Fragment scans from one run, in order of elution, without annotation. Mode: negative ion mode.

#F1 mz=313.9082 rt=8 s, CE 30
strong (>30%): 61.9879 91.0224 229.0141 190.0125 74.9921 116.9244
medium (5-30%): 75.9894 259.8785 199.0712 188.9414

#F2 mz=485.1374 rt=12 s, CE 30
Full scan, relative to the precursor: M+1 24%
strong (>30%): 485.1390
weak (<5%): 400.8740 466.8798 342.8164 423.2157

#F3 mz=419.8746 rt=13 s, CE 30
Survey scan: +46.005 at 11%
strong (>30%): 146.9621 146.9749 61.9896
medium (5-30%): 148.9659 249.9757 116.9262 59.0142

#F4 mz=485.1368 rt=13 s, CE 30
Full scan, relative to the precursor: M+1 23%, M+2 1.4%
strong (>30%): 485.1397
weak (<5%): 360.8294 400.8702 378.8078

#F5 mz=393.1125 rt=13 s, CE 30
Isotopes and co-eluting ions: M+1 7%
strong (>30%): 393.1096 248.9756
medium (5-30%): 265.1465 146.9650
weak (<5%): 59.0132 305.2114 61.9892 255.2242 228.9313 374.8388

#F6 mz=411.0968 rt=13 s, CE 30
strong (>30%): 411.1008
medium (5-30%): 119.9443 310.8662 223.0363 61.9876
weak (<5%): 294.9087 59.0142

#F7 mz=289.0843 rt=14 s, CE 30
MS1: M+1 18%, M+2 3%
strong (>30%): 289.0863
medium (5-30%): 212.0475
weak (<5%): 211.0384 188.9370 183.0437 196.0498 169.0659 61.9892 184.0549 120.0219 252.8621 268.9947 126.9117

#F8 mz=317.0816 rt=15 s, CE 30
strong (>30%): 146.9668 61.9884
medium (5-30%): 317.0819 194.9068 116.9276
weak (<5%): 298.8824 176.8913 284.2610

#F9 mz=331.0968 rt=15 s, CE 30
strong (>30%): 331.0986 258.9175
medium (5-30%): 313.2508 258.9291 61.9934 282.0107 160.9374 232.9292 188.9424
weak (<5%): 150.0194 96.9590

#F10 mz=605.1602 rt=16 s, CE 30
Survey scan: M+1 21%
strong (>30%): 605.1636
weak (<5%): 146.9666 350.1194 231.9446 587.1707 265.1464

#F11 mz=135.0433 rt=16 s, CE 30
strong (>30%): 61.9894 76.9712
medium (5-30%): 99.9254 92.0269 93.0359 75.9621 98.9534 66.0099 116.9514 120.0204
weak (<5%): 65.0154 59.9685

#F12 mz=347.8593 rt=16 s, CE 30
strong (>30%): 146.9624
medium (5-30%): 61.9900 61.9836

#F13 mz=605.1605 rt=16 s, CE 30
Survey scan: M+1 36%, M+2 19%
strong (>30%): 605.1607
weak (<5%): 146.9645 350.1131 61.9847

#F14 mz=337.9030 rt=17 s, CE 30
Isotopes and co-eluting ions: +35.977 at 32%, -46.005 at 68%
strong (>30%): 248.9784
medium (5-30%): 236.9022 265.1458 226.1612 146.9656 227.1692 223.9678 194.8978 154.0231 95.9543
weak (<5%): 226.7633 226.7865 225.9610 224.2220 116.9350 194.9384 254.9014 172.9583 61.9897 276.8828 59.0142 224.8560 222.2835

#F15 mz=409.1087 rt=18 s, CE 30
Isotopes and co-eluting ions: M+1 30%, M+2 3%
strong (>30%): 409.1073
weak (<5%): 288.0796 265.1489

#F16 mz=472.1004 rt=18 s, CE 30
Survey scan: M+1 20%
strong (>30%): 61.9889
medium (5-30%): 248.9768
weak (<5%): 146.9646 409.0965

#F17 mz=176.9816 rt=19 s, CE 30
strong (>30%): 76.9698 94.9791
medium (5-30%): 59.0148 114.9335 66.0076 158.9252 100.9604
weak (<5%): 140.9319 114.9676 116.9281

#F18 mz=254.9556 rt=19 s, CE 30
strong (>30%): 154.9486 218.8834 236.9013
medium (5-30%): 176.9330 136.9381 198.9544 172.9548 61.9879 76.9693 61.9935
weak (<5%): 186.8965

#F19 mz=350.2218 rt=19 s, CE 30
strong (>30%): 265.1491 350.2235
medium (5-30%): 146.9688 61.9879
weak (<5%): 96.9617 126.9955

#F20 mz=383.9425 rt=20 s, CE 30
strong (>30%): 114.9266 302.9303 61.9885
medium (5-30%): 116.9233 59.0139 112.9594 303.8890 248.9838 365.8005 96.9583
weak (<5%): 146.9645

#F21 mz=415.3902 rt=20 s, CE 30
strong (>30%): 96.9608 116.9267 114.9270 59.0148
medium (5-30%): 79.9604 146.9636 119.9497 270.9361

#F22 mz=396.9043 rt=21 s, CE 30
strong (>30%): 96.9597 254.9115 272.8764 116.9245 258.1035 59.0143 114.9280
medium (5-30%): 59.0209 114.9179 80.9600 79.9556 98.9527

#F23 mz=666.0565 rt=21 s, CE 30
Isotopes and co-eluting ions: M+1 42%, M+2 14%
strong (>30%): 666.0616

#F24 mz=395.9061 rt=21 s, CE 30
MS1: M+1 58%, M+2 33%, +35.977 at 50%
strong (>30%): 293.9684 311.1806 116.9289 61.9891
medium (5-30%): 79.9531

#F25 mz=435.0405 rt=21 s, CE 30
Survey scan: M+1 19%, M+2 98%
strong (>30%): 435.0405 365.0047
medium (5-30%): 146.9672 327.1260 265.1545

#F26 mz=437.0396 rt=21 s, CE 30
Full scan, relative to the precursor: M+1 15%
strong (>30%): 367.0053 366.9868
medium (5-30%): 325.0065 365.9884

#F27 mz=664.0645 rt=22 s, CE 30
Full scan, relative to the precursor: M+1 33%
strong (>30%): 664.0689
weak (<5%): 664.1326

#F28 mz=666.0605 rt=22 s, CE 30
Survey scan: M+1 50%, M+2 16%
strong (>30%): 666.0624

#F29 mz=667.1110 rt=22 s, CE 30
strong (>30%): 667.0645
weak (<5%): 666.0765

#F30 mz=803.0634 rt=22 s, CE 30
strong (>30%): 803.0726
weak (<5%): 667.0578 667.0867 731.0018 766.9867

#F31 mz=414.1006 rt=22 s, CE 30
strong (>30%): 334.1518 334.1421 116.9221 96.9605 123.0743 185.1042
medium (5-30%): 290.1558 80.9642 114.9296 119.0507 147.0853

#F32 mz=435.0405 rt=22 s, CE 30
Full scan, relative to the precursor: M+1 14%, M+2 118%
strong (>30%): 435.0469
medium (5-30%): 365.0050 355.1184 365.0226 179.0400
weak (<5%): 265.1523 61.9891 96.9645 364.9918

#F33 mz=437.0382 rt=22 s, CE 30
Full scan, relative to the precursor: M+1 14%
strong (>30%): 437.0383
medium (5-30%): 327.1260 366.9972 355.1184 356.9110
weak (<5%): 80.9152 367.0123 324.9964

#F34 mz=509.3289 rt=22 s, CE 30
strong (>30%): 509.3315
weak (<5%): 429.2634 79.9584

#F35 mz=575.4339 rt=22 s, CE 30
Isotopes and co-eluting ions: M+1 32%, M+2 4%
strong (>30%): 575.4350
weak (<5%): 547.4060 291.1651

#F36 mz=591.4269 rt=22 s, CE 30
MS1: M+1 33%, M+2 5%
strong (>30%): 591.4297
weak (<5%): 307.1616 575.4356 335.1862

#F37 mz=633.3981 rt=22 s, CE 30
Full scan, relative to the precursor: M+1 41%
strong (>30%): 633.4041
medium (5-30%): 591.4340 243.1965 285.2061 548.4070
weak (<5%): 225.1912 307.1562 575.4338

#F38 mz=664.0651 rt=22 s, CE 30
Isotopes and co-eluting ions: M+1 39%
strong (>30%): 664.0685
weak (<5%): 664.4924 664.4468 664.1122 664.1800 664.1508

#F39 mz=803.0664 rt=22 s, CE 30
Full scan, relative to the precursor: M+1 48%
strong (>30%): 803.0705
weak (<5%): 146.9696

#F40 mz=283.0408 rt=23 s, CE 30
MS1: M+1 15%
strong (>30%): 163.0200 283.0414

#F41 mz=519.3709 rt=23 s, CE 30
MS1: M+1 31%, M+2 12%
strong (>30%): 519.3726
medium (5-30%): 263.1312
weak (<5%): 255.2341

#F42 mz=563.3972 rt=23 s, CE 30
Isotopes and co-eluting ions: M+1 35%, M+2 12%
strong (>30%): 563.3988
medium (5-30%): 307.1571
weak (<5%): 547.4039

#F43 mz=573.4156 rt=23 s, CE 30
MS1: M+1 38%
strong (>30%): 573.4189
weak (<5%): 563.4004 291.1631

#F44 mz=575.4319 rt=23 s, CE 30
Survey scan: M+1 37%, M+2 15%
strong (>30%): 575.4354
weak (<5%): 291.1624

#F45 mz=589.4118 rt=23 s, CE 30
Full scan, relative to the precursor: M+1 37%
strong (>30%): 589.4163
weak (<5%): 307.1560 575.4397 575.4211

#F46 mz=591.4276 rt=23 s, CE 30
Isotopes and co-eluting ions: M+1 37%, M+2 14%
strong (>30%): 591.4288
weak (<5%): 307.1571 335.1890

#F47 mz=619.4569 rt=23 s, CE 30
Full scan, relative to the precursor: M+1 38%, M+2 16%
strong (>30%): 619.4587
weak (<5%): 335.1909

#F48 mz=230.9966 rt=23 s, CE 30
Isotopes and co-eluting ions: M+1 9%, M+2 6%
strong (>30%): 151.0418
medium (5-30%): 123.0466
weak (<5%): 122.0389

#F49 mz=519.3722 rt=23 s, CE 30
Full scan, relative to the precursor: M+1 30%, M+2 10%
strong (>30%): 519.3738
medium (5-30%): 263.1325
weak (<5%): 255.2327

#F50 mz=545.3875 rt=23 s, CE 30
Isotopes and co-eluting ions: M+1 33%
strong (>30%): 545.3902
medium (5-30%): 263.1317
weak (<5%): 519.3723 281.2460

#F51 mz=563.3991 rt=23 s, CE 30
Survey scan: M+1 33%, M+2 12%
strong (>30%): 563.4009
medium (5-30%): 307.1581

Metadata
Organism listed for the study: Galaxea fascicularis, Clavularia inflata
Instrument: ABI Sciex 6600 TripleTOF
Preparation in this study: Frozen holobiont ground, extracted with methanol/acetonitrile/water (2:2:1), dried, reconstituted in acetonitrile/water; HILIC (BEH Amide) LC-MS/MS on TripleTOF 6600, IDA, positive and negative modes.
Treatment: control (27 °C)
Material: whole coral holobiont
Method: HILIC, negative mode
Time: 72 h
Data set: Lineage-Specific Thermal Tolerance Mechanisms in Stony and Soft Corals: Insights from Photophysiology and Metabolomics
